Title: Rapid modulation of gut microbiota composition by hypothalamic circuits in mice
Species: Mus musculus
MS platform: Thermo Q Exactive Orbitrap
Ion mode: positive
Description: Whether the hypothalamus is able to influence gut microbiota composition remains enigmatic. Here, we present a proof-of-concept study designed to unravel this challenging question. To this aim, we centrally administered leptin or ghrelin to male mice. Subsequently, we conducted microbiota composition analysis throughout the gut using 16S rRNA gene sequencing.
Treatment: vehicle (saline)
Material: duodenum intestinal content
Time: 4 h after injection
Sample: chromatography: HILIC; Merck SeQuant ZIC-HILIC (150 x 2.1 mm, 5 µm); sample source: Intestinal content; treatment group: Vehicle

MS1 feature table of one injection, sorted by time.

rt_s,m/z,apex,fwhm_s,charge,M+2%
193,245.1128,1.5e5,16,-,-
193,502.2691,1.1e5,19,-,-
193,303.1714,9.0e4,23,-,-
193,180.0879,7.5e4,19,-,-
193,176.1134,5.0e4,36,-,-
196,61.0415,1.8e6,10,-,-
196,61.0270,1.4e6,19,-,-
196,61.0434,5.8e5,10,-,-
200,515.3146,1.5e6,16,1,-
200,61.0371,7.2e5,13,-,-
200,560.3362,5.3e5,10,-,-
200,103.0632,4.7e5,13,-,-
200,92.0022,3.2e5,13,-,-
200,304.1503,2.9e5,29,-,-
200,152.0705,1.8e5,23,-,-
200,240.0686,1.3e5,16,-,-
200,529.2937,1.3e5,16,-,-
200,121.0645,8.7e4,26,-,-
200,462.2673,6.7e4,16,-,-
200,162.0759,6.3e4,16,-,-
200,78.0662,6.2e4,13,-,-
200,159.1239,5.5e4,85,-,-
200,158.1175,5.0e4,104,-,-
200,208.1183,4.8e4,19,-,-
203,144.9821,1.5e6,49,-,-
203,72.0808,6.5e5,72,-,-
203,298.3463,4.5e5,13,-,-
203,480.2775,2.7e5,16,-,-
203,289.1389,1.3e5,13,-,-
203,517.2930,1.2e5,13,-,-
203,212.1390,1.2e5,26,-,-
203,198.1236,7.6e4,19,-,-
203,252.1590,6.3e4,22,-,-
203,130.0611,5.9e4,23,-,-
203,500.3579,5.8e4,26,-,-
203,242.1386,5.7e4,26,-,-
203,738.5060,5.6e4,16,-,-
203,153.1022,4.9e4,111,-,-
203,95.0630,4.7e4,81,-,-
203,181.0719,4.6e4,29,-,-
206,320.1270,1.2e6,16,-,-
206,224.0834,7.0e5,10,-,-
206,714.5061,3.6e5,23,1,-
206,742.5378,2.3e5,26,1,-
206,162.0218,1.5e5,19,-,-
206,401.2026,1.3e5,16,-,-
206,350.1623,1.2e5,16,-,-
206,165.1386,9.6e4,16,-,-
206,139.0865,6.3e4,167,-,-
206,226.1590,5.6e4,13,-,-
206,766.5355,5.3e4,16,-,-
206,150.0774,4.8e4,65,-,-
206,521.5115,3.7e4,137,-,-
209,130.1590,1.7e6,49,-,-
209,118.0862,1.5e6,101,-,-
209,190.0709,1.4e6,16,-,-
209,74.0964,1.0e6,78,-,-
209,423.1976,8.8e5,16,1,-
209,486.2331,7.0e5,13,1,-
209,130.0498,5.8e5,16,-,-
209,283.1033,5.5e5,13,-,-
209,446.2241,4.5e5,16,1,-
209,442.3674,3.7e5,16,1,-
209,428.3516,3.2e5,16,1,-
209,357.2126,2.1e5,23,-,-
209,150.0549,1.9e5,36,-,-
209,716.5212,1.9e5,23,1,-
209,113.0709,1.6e5,20,-,-
209,239.1133,1.5e5,16,-,-
209,498.2893,1.3e5,23,-,-
209,227.1023,1.2e5,26,-,-
209,256.1288,7.6e4,16,-,-
209,397.2432,7.6e4,23,-,-
209,357.1760,6.2e4,13,-,-
209,700.3355,5.5e4,13,-,-
209,401.2388,4.9e4,23,-,-
209,155.0814,4.7e4,72,-,-
209,222.1487,4.6e4,94,-,-
213,130.0862,1.6e6,20,-,-
213,370.3676,7.5e5,13,-,-
213,176.0375,6.9e5,16,-,-
213,272.1237,5.0e5,13,-,-
213,134.0269,4.1e5,16,-,-
213,126.0661,2.7e5,16,-,-
213,148.0602,2.3e5,13,-,-
213,244.1289,1.3e5,13,-,-
213,354.3362,1.2e5,55,-,-
213,190.0497,9.8e4,16,-,-
213,357.3551,9.7e4,42,-,-
213,656.3972,8.6e4,16,-,-
213,345.1764,8.2e4,13,-,-
213,463.2513,7.6e4,23,-,-
213,689.3677,7.1e4,13,-,-
213,171.0763,6.6e4,33,-,-
213,373.2077,6.4e4,13,-,-
213,188.0917,6.4e4,26,-,-
213,240.1591,5.9e4,20,-,-
213,382.3309,5.8e4,13,-,-
213,267.1715,5.6e4,104,-,-
213,83.0515,4.8e4,39,-,-
213,120.1018,4.8e4,69,-,-
213,155.1178,4.4e4,52,-,-
213,168.1229,4.4e4,59,-,-
213,107.0603,4.3e4,134,-,-
213,182.0811,4.1e4,49,-,-
213,71.0604,3.6e4,62,-,-
213,242.1022,3.3e4,20,-,-
216,228.2683,1.6e6,20,1,-
216,146.9803,1.2e6,53,1,-
216,232.1806,9.9e5,20,1,-
216,320.2943,6.7e5,13,-,-
216,690.5060,5.1e5,36,1,11
216,60.0447,3.6e5,20,-,-
216,718.5374,3.4e5,39,1,12
216,371.2283,2.4e5,39,1,-
216,364.3204,2.3e5,10,-,-
216,256.2631,2.3e5,10,-,-
216,367.2374,2.0e5,13,-,-
216,104.0528,1.9e5,16,-,-
216,240.1227,1.9e5,13,-,-
216,272.1126,1.3e5,16,-,-
216,588.2981,1.1e5,13,-,-
216,759.4355,1.0e5,16,-,-
216,207.1854,1.0e5,13,-,-
216,263.0693,9.8e4,16,-,-
216,504.2075,7.1e4,13,-,-
216,513.3019,6.1e4,20,-,-
216,196.1331,5.9e4,39,-,-
216,486.2915,5.6e4,23,-,-
216,95.0572,5.4e4,49,-,-
216,290.1231,5.4e4,13,-,-
216,403.2181,5.1e4,16,-,-
216,348.1874,3.9e4,13,-,-
216,209.1382,3.4e4,56,-,-
219,353.0831,1.1e6,16,1,9
219,180.1381,5.2e5,13,1,-
219,140.0705,3.8e5,16,-,-
219,286.1393,3.7e5,20,-,-
219,465.2851,2.6e5,43,-,-
219,343.1970,2.5e5,16,-,-
219,358.3310,1.7e5,20,1,-
219,331.1606,1.7e5,16,-,-
219,269.1130,6.3e4,16,-,-
219,251.1849,4.1e4,124,-,-
222,115.0502,7.4e5,10,-,-
222,647.3388,6.2e5,23,1,-
222,125.0961,5.1e5,16,-,-
222,234.0792,5.1e5,16,1,-
222,228.2320,4.4e5,13,-,-
222,83.0575,4.4e5,23,-,-
222,131.0161,4.0e5,13,-,-
222,154.1225,2.3e5,16,-,-
222,257.1128,2.1e5,16,-,-
222,632.3571,2.0e5,13,-,-
222,154.0609,1.2e5,16,-,-
222,186.0761,1.1e5,13,-,-
222,251.1056,1.0e5,10,-,-
222,240.1955,8.3e4,20,-,-
222,151.0463,8.2e4,16,-,-
222,193.1699,7.9e4,20,-,-
222,302.1708,6.7e4,23,-,-
222,651.3465,6.6e4,16,-,-
222,117.0658,6.4e4,13,-,-
222,300.1551,6.2e4,13,-,-
222,470.2967,6.1e4,23,-,-
222,230.1650,4.3e4,23,-,-
226,426.3726,5.3e5,20,1,-
226,306.1114,3.9e5,16,1,-
226,250.0741,1.2e5,20,-,-
226,95.0634,4.4e4,26,-,-
229,200.2372,1.4e6,10,-,-
229,221.1105,5.4e5,13,-,-
229,289.2270,4.6e5,13,-,-
229,517.3466,1.6e5,36,-,-
229,144.1746,1.3e5,16,-,-
229,424.3569,1.3e5,20,-,-
232,182.1902,1.7e6,13,-,-
232,130.0862,1.4e6,20,-,-
232,60.0446,4.1e5,26,-,-
232,412.3570,2.4e5,16,1,-
232,428.3520,2.1e5,13,-,-
232,152.1069,1.8e5,30,-,-
232,286.1756,1.8e5,13,-,-
232,402.1979,1.7e5,13,1,-
232,83.0812,1.5e5,13,-,-
232,498.3245,9.0e4,20,-,-
232,311.1234,5.2e4,39,-,-
232,140.1069,3.2e4,39,-,-
236,416.3881,9.7e5,13,1,-
236,464.2819,9.0e5,43,-,-
236,482.2931,6.8e5,43,1,-
236,183.0763,2.0e5,17,-,-
236,144.0655,1.7e5,56,-,-
236,326.1705,1.3e5,33,-,-
236,349.2480,1.1e5,16,-,-
236,392.1733,9.8e4,16,-,-
236,414.2341,9.7e4,26,-,-
236,179.1541,9.2e4,16,-,-
236,326.2069,8.8e4,23,-,-
236,205.1698,8.4e4,13,-,-
236,196.1080,7.8e4,16,-,-
236,442.2294,7.7e4,20,-,-
236,181.0527,5.8e4,13,-,-
236,129.3309,5.0e4,33,-,-
236,316.1498,5.0e4,20,-,-
236,81.0481,4.7e4,39,-,-
236,478.2616,4.6e4,26,-,-
236,176.1133,3.2e4,33,-,-
239,220.1000,2.5e5,33,1,-
239,195.1129,4.7e4,13,-,-
242,155.1541,3.8e5,10,-,-
242,545.2925,1.9e5,20,-,-
242,211.1075,1.7e5,23,-,-
242,218.1650,1.2e5,33,-,-
242,269.1645,8.0e4,13,-,-
242,403.1641,7.6e4,20,-,-
242,587.3396,6.6e4,20,-,-
242,534.3560,5.7e4,16,-,-
242,176.1433,4.4e4,29,-,-
245,226.1224,1.9e6,13,1,-
245,212.1180,3.1e5,13,1,12
245,384.1859,2.3e5,26,1,-
245,503.3155,1.5e5,23,1,-
245,246.1697,1.4e5,13,-,-
245,580.2428,1.3e5,20,-,-
245,562.3200,7.9e4,16,-,-
245,402.3573,7.5e4,16,-,-
249,173.1324,9.8e5,13,-,-
249,196.1119,3.6e5,13,-,-
249,496.2722,2.9e5,20,-,-
249,180.1381,2.7e5,16,-,-
249,222.1850,2.5e5,26,-,-
249,514.2832,2.0e5,16,-,-
249,131.0855,1.8e5,16,-,-
249,516.3177,1.5e5,33,-,-
249,661.3182,1.4e5,16,1,-
249,358.3310,1.3e5,16,-,-
249,206.1022,1.1e5,20,-,-
249,272.2217,1.0e5,13,-,-
249,601.3187,9.2e4,16,-,-
249,414.3208,8.0e4,16,-,-
249,526.2643,5.5e4,13,-,-
249,83.0491,4.3e4,59,-,-
252,84.0807,1.4e6,75,-,-
252,122.0963,7.5e5,33,1,-
252,84.0574,5.7e5,56,-,-
252,134.0600,2.4e5,13,-,-
252,227.1388,1.8e5,26,-,-
252,310.0586,1.1e5,13,-,-
252,165.1273,8.9e4,10,-,-
252,142.1590,8.5e4,16,-,-
252,329.1814,8.1e4,13,-,-
252,359.1917,7.1e4,16,-,-
252,272.2580,6.6e4,13,-,-
252,401.2390,6.3e4,49,-,-
252,188.0916,6.0e4,20,-,-
252,184.1120,5.8e4,23,-,-
252,497.3034,4.5e4,33,-,-
252,151.0865,4.2e4,49,-,-
252,456.2808,4.0e4,20,-,-
252,97.0396,3.4e4,46,-,-
255,229.1180,8.0e5,16,-,-
255,247.1285,7.1e5,16,-,-
255,312.1913,4.8e5,16,1,-
255,534.3084,4.0e5,20,1,-
255,226.1434,2.8e5,16,-,-
255,155.1065,2.7e5,20,-,-
255,387.1867,2.3e5,16,-,-
255,432.4198,2.1e5,13,-,-
255,788.5424,1.6e5,20,1,-
255,375.1868,1.2e5,16,-,-
255,561.3026,1.1e5,16,-,-
255,103.9551,9.4e4,72,-,-
255,496.3263,9.3e4,13,-,-
255,200.0738,7.3e4,13,-,-
255,243.1492,5.7e4,13,-,-
255,513.3533,5.5e4,13,-,-
255,105.9534,4.7e4,59,-,-
255,109.0716,4.0e4,62,-,-
255,440.2498,3.3e4,26,-,-
258,446.3991,7.7e5,16,-,-
258,188.2008,6.7e5,13,-,-
258,60.0447,4.3e5,59,-,-
258,320.1598,2.6e5,16,-,-
258,194.1174,2.2e5,16,-,-
258,239.1388,1.9e5,16,-,-
258,601.3546,1.8e5,13,-,-
258,204.1493,1.7e5,16,-,-
258,513.2995,1.4e5,16,-,-
258,767.4001,1.4e5,13,-,-
258,781.3788,1.3e5,13,-,-
258,219.0974,1.2e5,13,-,-
258,191.1543,1.1e5,13,-,-
258,186.2215,1.1e5,29,-,-
258,330.2998,1.0e5,16,-,-
258,417.2340,9.6e4,13,-,-
258,148.0488,8.8e4,13,-,-
258,360.1646,8.1e4,19,-,-
258,252.1494,7.5e4,20,-,-
258,244.1289,7.4e4,16,-,-
258,294.2271,7.3e4,134,-,-
258,293.1859,6.7e4,13,-,-
258,182.9851,5.3e4,59,-,-
258,581.3645,4.6e4,16,-,-
258,86.0235,4.5e4,56,-,-
262,269.1007,1.2e6,16,-,-
262,764.5436,4.5e5,26,1,-
262,792.5744,3.6e5,19,1,-
262,60.0810,2.8e5,104,-,-
262,67.0248,2.6e5,16,-,-
262,195.1226,2.1e5,150,-,-
262,79.9897,1.6e5,52,-,-
262,332.2977,1.4e5,26,-,-
262,162.1276,1.4e5,16,-,-
262,240.1954,1.3e5,32,-,-
262,161.1105,1.1e5,13,-,-
262,790.5584,1.1e5,16,-,-
262,194.1538,1.1e5,16,-,-
262,208.1695,9.2e4,13,-,-
262,180.0876,8.4e4,13,-,-
262,93.0447,6.7e4,36,-,-
262,254.2112,6.5e4,13,-,-
262,151.0964,6.1e4,39,-,-
262,142.1226,5.1e4,59,-,-
262,343.1969,4.9e4,13,-,-
262,152.0818,4.3e4,16,-,-
262,111.0917,4.2e4,33,-,-
262,170.0964,3.9e4,62,-,-
262,180.1017,3.4e4,43,-,-
262,124.0523,3.3e4,39,-,-
265,444.3832,1.2e6,23,1,-
265,121.0396,1.2e6,13,-,-
265,138.0425,1.1e6,10,-,-
265,414.3360,4.0e5,19,1,-
265,432.3833,2.2e5,16,1,-
265,312.1297,2.0e5,13,-,-
265,794.5882,1.5e5,16,1,-
265,196.1695,1.5e5,26,-,-
265,197.0919,1.2e5,23,-,-
268,100.0756,1.4e6,19,-,-
268,118.0861,1.3e6,16,-,-
268,72.0808,6.6e5,52,-,-
268,442.3676,3.1e5,23,1,-
268,372.3467,1.9e5,16,-,-
268,373.2075,1.3e5,29,-,-
268,284.2942,1.3e5,13,-,-
268,654.3404,1.2e5,26,-,-
268,357.2126,1.1e5,29,-,-
268,215.1387,9.9e4,59,-,-
268,106.0525,8.5e4,114,-,-
268,216.0687,6.1e4,23,-,-
271,137.0035,1.3e6,16,-,-
271,119.0351,4.6e5,13,-,-
271,883.5538,2.7e5,16,1,-
271,272.1599,2.2e5,23,-,-
271,83.0406,2.1e5,39,-,-
271,238.1335,1.2e5,32,-,-
271,636.3417,1.0e5,19,-,-
271,67.0285,9.5e4,16,-,-
271,324.2891,8.5e4,39,-,-
271,272.9636,8.2e4,13,-,-
271,268.1399,7.7e4,22,-,-
271,94.0397,7.3e4,13,-,-
271,230.2477,7.3e4,19,-,-
271,345.1764,6.8e4,26,-,-
271,85.0606,6.5e4,22,-,-
271,718.3958,6.2e4,16,-,-
271,749.5301,5.8e4,42,-,-
271,92.0027,5.0e4,29,-,-
271,110.0544,4.4e4,32,-,-
275,130.1590,1.7e6,29,-,-
275,274.0807,1.0e6,13,-,-
275,154.0721,7.6e5,19,-,-
275,885.5705,6.6e5,19,1,19
275,110.0348,4.8e5,16,-,-
275,342.2998,4.0e5,45,1,-
275,650.3215,3.3e5,19,1,-
275,174.1025,2.8e5,29,-,-
275,83.0806,2.4e5,42,-,-
275,409.1218,2.0e5,13,-,-
275,136.0377,1.9e5,16,-,-
275,160.0616,1.7e5,16,-,-
275,170.0745,1.6e5,26,-,-
275,68.2698,1.6e5,13,-,-
275,67.0292,1.2e5,124,-,-
275,86.0963,1.2e5,196,-,-
275,135.0663,1.1e5,13,-,-
275,165.1022,6.8e4,85,-,-
278,137.0881,1.2e6,16,-,-
278,137.0012,7.5e5,13,-,-
278,137.0345,5.8e5,16,-,-
278,480.3540,5.7e5,13,1,-
278,159.0277,5.4e5,19,-,-
278,250.1043,2.1e5,23,-,-
278,175.0016,2.0e5,16,-,-
278,290.1340,1.2e5,32,-,-
278,108.0575,1.1e5,46,-,-
278,81.0422,1.1e5,62,-,-
278,158.0998,1.1e5,10,-,-
278,494.3474,9.3e4,13,-,-
